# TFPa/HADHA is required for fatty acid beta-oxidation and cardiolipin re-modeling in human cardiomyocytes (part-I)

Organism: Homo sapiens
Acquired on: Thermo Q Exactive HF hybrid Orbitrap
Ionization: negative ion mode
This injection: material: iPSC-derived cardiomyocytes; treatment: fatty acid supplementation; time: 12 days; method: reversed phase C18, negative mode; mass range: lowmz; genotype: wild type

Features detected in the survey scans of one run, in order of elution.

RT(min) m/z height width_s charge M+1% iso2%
12.57 132.9223 2.5e5 5 - - -
12.58 185.9105 5.4e5 11 - - -
12.58 297.2436 3.1e5 30 - - -
12.58 113.9250 2.2e5 12 - - -
12.58 246.0200 1.4e5 6 - - -
12.58 259.9007 8.1e5 9 - - -
12.58 171.1382 6.9e5 37 - - -
12.58 161.9126 4.7e5 15 - - -
12.58 286.0363 4.7e5 18 - - -
12.58 201.9570 4.2e5 10 - - -
12.58 256.9063 3.8e5 10 - - -
12.58 114.9329 2.8e5 10 - - -
12.58 228.9807 2.7e5 11 - - -
12.58 129.0546 2.6e5 35 - - -
12.58 199.8505 2.5e5 9 - - -
12.58 260.8993 2.2e5 7 - - -
12.58 185.9618 1.7e5 6 - - -
12.58 211.2271 1.6e5 3 - - -
12.58 225.1129 1.5e5 15 - - -
12.58 363.1664 1.5e5 3 - - -
12.58 118.9683 1.5e5 4 - - -
12.58 289.9995 1.4e5 2 - - -
12.58 369.9974 1.4e5 2 - - -
12.59 201.8585 9.4e5 10 - - -
12.59 214.0808 4.2e5 8 - - -
12.59 333.1556 3.3e5 41 - - -
12.59 140.9638 2.0e5 8 - - -
12.59 212.9265 1.8e5 3 - - -
12.60 290.0288 2.2e5 7 - - -
12.61 118.9230 1.6e5 5 - - -
12.61 208.3509 1.3e5 4 - - -
12.61 275.1502 1.3e5 5 - - -
12.61 160.9785 8.2e5 14 - - -
12.61 100.9506 4.5e5 9 - - -
12.61 226.0902 3.4e5 32 - - -
12.61 245.9836 3.0e5 9 - - -
12.61 201.9933 2.9e5 8 - - -
12.61 435.3420 2.8e5 13 - - -
12.61 388.9570 2.5e5 11 - - -
12.61 203.9727 1.5e5 3 - - -
12.61 301.1658 1.4e5 14 - - -
12.61 244.0042 1.4e5 6 - - -
12.61 247.1186 1.3e5 8 - - -
12.62 117.9179 4.6e5 7 - - -
12.62 285.9999 3.4e5 18 - - -
12.62 158.8913 3.4e5 9 - - -
12.62 215.0919 2.6e5 2 - - -
12.62 253.2173 1.8e5 4 - - -
12.62 174.9696 1.8e5 11 - - -
12.62 450.0895 1.6e5 6 - - -
12.62 217.1075 1.5e5 2 - - -
12.62 138.0185 1.4e5 4 - - -
12.62 244.0407 1.4e5 8 - - -
12.62 161.9776 1.4e5 3 - - -
12.62 233.1028 1.2e5 5 - - -
12.63 436.0739 1.4e5 4 - - -
12.64 299.2018 1.3e5 16 - - -
12.65 132.8990 1.4e5 4 - - -
12.65 165.0185 1.4e5 4 - - -
12.65 185.1176 1.3e5 4 - - -
12.66 158.9669 4.7e5 6 - - -
12.66 121.0283 3.2e5 21 - - -
12.66 243.9678 3.0e5 3 - - -
12.66 187.0969 1.8e5 5 - - -
12.66 288.0670 1.5e5 10 - - -
12.66 242.9057 1.5e5 3 - - -
12.66 160.8882 1.2e5 5 - - -
12.67 273.9788 1.1e6 14 1 15 -
12.67 159.0125 4.9e5 5 - - -
12.67 159.0653 3.4e5 31 - - -
12.67 274.0152 3.0e5 11 - - -
12.67 145.0497 2.6e5 7 - - -
12.67 287.1144 2.5e5 3 - - -
12.67 471.0411 2.4e5 3 - - -
12.67 111.0188 1.4e5 3 - - -
12.67 377.0113 1.4e5 2 - - -
12.67 261.1344 1.2e5 4 - - -
12.67 174.9332 4.5e5 10 - - -
12.67 269.0884 4.3e5 9 - - -
12.67 218.9307 3.6e5 10 - - -
12.67 338.9460 2.5e5 3 - - -
12.67 159.9383 2.5e5 10 - - -
12.67 128.0342 2.4e5 8 - - -
12.67 301.9119 2.1e5 2 - - -
12.67 254.9578 1.9e5 3 - - -
12.68 272.0962 4.8e5 4 - - -
12.68 316.1041 4.0e5 9 - - -
12.68 173.0813 1.7e5 3 - - -
12.68 398.8990 1.6e5 2 - - -
12.68 156.0558 1.5e5 2 - - -
12.68 222.8406 1.4e5 4 - - -
12.68 255.0726 1.3e5 3 - - -
12.69 166.0321 4.1e5 5 - - -
12.69 256.9734 4.0e5 2 - - -
12.69 595.0483 3.5e5 3 1 52 -
12.69 220.0198 2.9e5 3 - - -
12.69 132.9663 2.4e5 3 - - -
12.69 407.2834 1.8e5 4 - - -
12.69 137.0346 1.7e5 2 - - -
12.70 157.0109 6.2e5 3 - - -
12.70 344.1355 4.8e5 6 1 12 -
12.70 302.0885 2.7e5 4 - - -
12.70 170.0062 2.5e5 2 - - -
12.70 159.9852 2.3e5 2 - - -
12.70 155.0007 1.8e5 4 - - -
12.70 173.0059 1.5e5 1 - - -
12.70 494.9701 9.5e5 1 - - -
12.70 226.9626 8.8e5 3 - - -
12.70 508.9854 8.3e5 1 - - -
12.70 142.9951 6.5e5 2 - - -
12.70 202.9868 4.6e5 2 - - -
12.70 180.9722 4.6e5 1 - - -
12.70 102.9556 3.3e5 2 - - -
12.70 308.9661 2.8e5 2 - - -
12.70 125.0420 2.6e5 3 - - -
12.70 154.9952 2.4e5 3 - - -
12.70 252.9474 2.4e5 2 - - -
12.70 390.9695 2.3e5 2 - - -
12.70 144.9223 1.5e5 1 - - -
12.70 266.9630 1.5e5 2 - - -
12.70 348.9665 1.3e5 2 - - -
12.70 104.9526 1.2e5 2 - - -
12.70 404.9846 1.2e5 2 - - -
12.71 440.9982 1.1e6 2 - - -
12.71 217.0026 8.6e5 3 - - -
12.71 240.9784 5.7e5 12 - - -
12.71 116.9332 5.3e5 2 - - -
12.71 156.9899 5.1e5 2 - - -
12.71 129.9746 4.4e5 2 - - -
12.71 384.9720 4.1e5 2 - - -
12.71 398.9876 3.9e5 2 - - -
12.71 316.9847 2.9e5 2 - - -
12.71 201.0250 2.8e5 4 - - -
12.71 413.0033 2.4e5 2 - - -
12.71 212.0558 2.4e5 4 - - -
12.71 322.9817 1.5e5 2 - - -
12.72 291.0439 4.1e5 3 - - -
12.72 220.9599 3.3e5 2 - - -
12.72 356.9143 3.0e5 2 - - -
12.72 373.0469 2.9e5 2 - - -
12.72 174.9539 2.6e5 2 - - -
12.72 331.0000 2.5e5 3 - - -
12.72 302.9630 1.9e5 2 - - -
12.72 248.9968 1.7e5 2 - - -
12.72 166.9928 1.7e5 2 - - -
12.72 464.9595 1.5e5 2 - - -
12.72 382.9562 1.5e5 2 - - -
12.72 511.0670 1.4e5 1 - - -
12.73 305.0597 2.1e5 8 - - -
12.73 256.0831 1.2e5 9 - - -
12.73 116.9333 1.1e6 3 - - -
12.73 132.0192 5.4e5 19 - - -
12.73 123.9009 4.6e5 3 - - -
12.73 359.1538 1.8e5 5 - - -
12.74 298.1301 2.7e5 7 - - -
12.74 125.8991 2.3e5 2 - - -
12.74 394.2632 1.2e5 4 - - -
12.76 365.9373 1.2e5 6 - - -
12.77 200.8584 6.9e5 6 - - -
12.77 144.0556 1.9e5 4 - - -
12.77 201.8586 1.7e5 4 - - -
12.77 282.9482 1.6e5 4 - - -
12.77 200.9447 1.3e5 7 - - -
12.77 212.0967 1.2e5 11 - - -
12.77 135.9440 1.2e5 4 - - -
12.77 396.9719 1.2e5 5 - - -
12.78 122.0347 1.6e5 4 - - -
12.78 431.1928 1.6e5 7 1 21 -
12.78 411.0238 1.2e5 8 - - -
12.79 116.9333 7.9e5 5 - - -
12.79 259.9010 1.4e5 6 - - -
12.79 107.0238 2.0e5 14 - - -
12.79 208.3533 1.2e5 6 - - -
12.80 134.8935 1.0e6 4 - - -
12.80 211.2265 1.8e5 4 - - -
12.82 212.1282 5.3e5 3 - - -
12.83 492.9909 1.4e5 10 - - -
12.83 303.2331 1.2e5 3 - - -
12.84 117.9275 5.9e5 11 - - -
12.84 270.9427 1.3e5 7 - - -
12.87 212.1324 7.1e5 8 - - -
12.87 143.9903 4.5e5 13 - - -
12.88 141.0183 1.7e5 3 - - -
12.90 212.9239 1.2e5 2 - - -
12.94 118.0035 1.9e5 17 - - -
12.95 212.1282 4.4e5 4 - - -
12.97 134.8939 9.0e5 3 - - -
12.97 212.0933 2.4e5 2 - - -
